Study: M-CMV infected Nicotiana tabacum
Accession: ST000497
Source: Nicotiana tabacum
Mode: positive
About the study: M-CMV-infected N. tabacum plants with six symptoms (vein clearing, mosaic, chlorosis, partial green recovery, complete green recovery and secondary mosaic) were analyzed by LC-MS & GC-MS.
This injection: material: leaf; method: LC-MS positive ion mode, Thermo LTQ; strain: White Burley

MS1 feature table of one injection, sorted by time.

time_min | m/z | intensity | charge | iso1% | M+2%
0.58 | 655.1 | 3.0e4 | 1 | 57 | -
0.58 | 588.2 | 2.9e4 | - | - | -
0.58 | 211.5 | 2.8e4 | - | - | -
0.58 | 419.1 | 2.8e4 | - | - | -
0.58 | 633.9 | 2.8e4 | - | - | -
0.58 | 306.9 | 2.7e4 | - | - | -
0.58 | 631.1 | 2.7e4 | - | - | -
0.58 | 558.1 | 2.7e4 | - | - | -
0.58 | 365.9 | 2.6e4 | - | - | -
0.58 | 697.5 | 2.5e4 | - | - | -
0.58 | 485.9 | 2.5e4 | - | - | -
0.58 | 719.5 | 2.2e4 | - | - | -
0.58 | 394.9 | 2.0e4 | - | - | -
0.58 | 767.3 | 2.0e4 | - | - | -
0.58 | 224.8 | 2.0e4 | - | - | -
0.58 | 409.0 | 2.0e4 | - | - | -
0.58 | 769.2 | 1.6e4 | - | - | -
0.58 | 471.9 | 1.5e4 | - | - | -
0.58 | 855.6 | 1.4e4 | - | - | -
0.58 | 177.0 | 7.1e4 | - | - | -
0.58 | 362.5 | 6.6e4 | - | - | -
0.58 | 416.5 | 5.6e4 | - | - | -
0.58 | 361.6 | 4.1e4 | - | - | -
0.58 | 513.3 | 4.0e4 | - | - | -
0.58 | 175.9 | 4.0e4 | - | - | -
0.58 | 439.2 | 3.7e4 | - | - | -
0.58 | 417.6 | 3.7e4 | - | - | -
0.58 | 468.4 | 3.5e4 | - | - | -
0.58 | 574.1 | 3.4e4 | - | - | -
0.58 | 415.9 | 3.4e4 | - | - | -
0.58 | 566.1 | 3.4e4 | - | - | -
0.58 | 429.6 | 3.2e4 | - | - | -
0.58 | 804.9 | 3.2e4 | - | - | -
0.58 | 525.1 | 3.2e4 | - | - | -
0.58 | 484.1 | 3.0e4 | - | - | -
0.58 | 306.6 | 3.0e4 | - | - | -
0.58 | 550.5 | 2.9e4 | - | - | -
0.58 | 260.9 | 2.9e4 | - | - | -
0.58 | 590.8 | 2.9e4 | - | - | -
0.58 | 514.9 | 2.9e4 | - | - | -
0.58 | 567.4 | 2.8e4 | - | - | -
0.58 | 518.6 | 2.8e4 | - | - | -
0.58 | 707.1 | 2.8e4 | - | - | -
0.58 | 647.6 | 2.6e4 | - | - | -
0.58 | 410.1 | 2.6e4 | - | - | -
0.58 | 665.4 | 2.6e4 | - | - | -
0.58 | 611.7 | 2.6e4 | - | - | -
0.58 | 727.4 | 2.5e4 | - | - | -
0.58 | 626.2 | 2.5e4 | - | - | -
0.58 | 595.7 | 2.4e4 | - | - | -
0.58 | 889.2 | 2.4e4 | - | - | -
0.58 | 884.6 | 2.3e4 | - | - | -
0.58 | 644.3 | 2.2e4 | - | - | -
0.58 | 934.0 | 2.2e4 | - | - | -
0.58 | 487.0 | 2.1e4 | - | - | -
0.58 | 467.7 | 2.1e4 | - | - | -
0.58 | 679.1 | 2.0e4 | - | - | -
0.58 | 958.1 | 2.0e4 | - | - | -
0.58 | 555.4 | 2.0e4 | - | - | -
0.58 | 536.1 | 1.8e4 | - | - | -
0.58 | 522.9 | 1.8e4 | - | - | -
0.58 | 500.0 | 1.6e4 | - | - | -
0.58 | 876.0 | 1.6e4 | - | - | -
0.58 | 399.0 | 1.5e4 | - | - | -
0.59 | 216.9 | 7.4e4 | - | - | -
0.59 | 474.7 | 6.8e4 | - | - | -
0.59 | 443.0 | 6.7e4 | - | - | -
0.59 | 346.5 | 5.6e4 | - | - | -
0.59 | 254.2 | 5.6e4 | - | - | -
0.59 | 380.0 | 5.4e4 | - | - | -
0.59 | 489.4 | 4.5e4 | - | - | -
0.59 | 660.0 | 4.0e4 | - | - | -
0.59 | 662.2 | 3.9e4 | - | - | -
0.59 | 640.5 | 3.9e4 | - | - | -
0.59 | 355.5 | 3.9e4 | - | - | -
0.59 | 786.3 | 3.7e4 | - | - | -
0.59 | 553.0 | 3.7e4 | - | - | -
0.59 | 444.1 | 3.6e4 | - | - | -
0.59 | 567.9 | 3.6e4 | - | - | -
0.59 | 971.2 | 3.5e4 | - | - | -
0.59 | 434.7 | 3.5e4 | - | - | -
0.59 | 438.1 | 3.4e4 | - | - | -
0.59 | 717.9 | 3.4e4 | - | - | -
0.59 | 687.9 | 3.3e4 | - | - | -
0.59 | 718.9 | 3.3e4 | - | - | -
0.59 | 378.7 | 3.2e4 | - | - | -
0.59 | 683.3 | 3.2e4 | - | - | -
0.59 | 688.7 | 3.2e4 | - | - | -
0.59 | 529.0 | 3.1e4 | - | - | -
0.59 | 776.0 | 3.0e4 | - | - | -
0.59 | 941.5 | 3.0e4 | 1 | 82 | -
0.59 | 547.7 | 3.0e4 | - | - | -
0.59 | 230.8 | 2.9e4 | - | - | -
0.59 | 606.7 | 2.9e4 | - | - | -
0.59 | 381.9 | 2.8e4 | - | - | -
0.59 | 491.3 | 2.8e4 | - | - | -
0.59 | 267.0 | 2.7e4 | - | - | -
0.59 | 582.2 | 2.7e4 | - | - | -
0.59 | 508.7 | 2.6e4 | - | - | -
0.59 | 756.0 | 2.5e4 | - | - | -
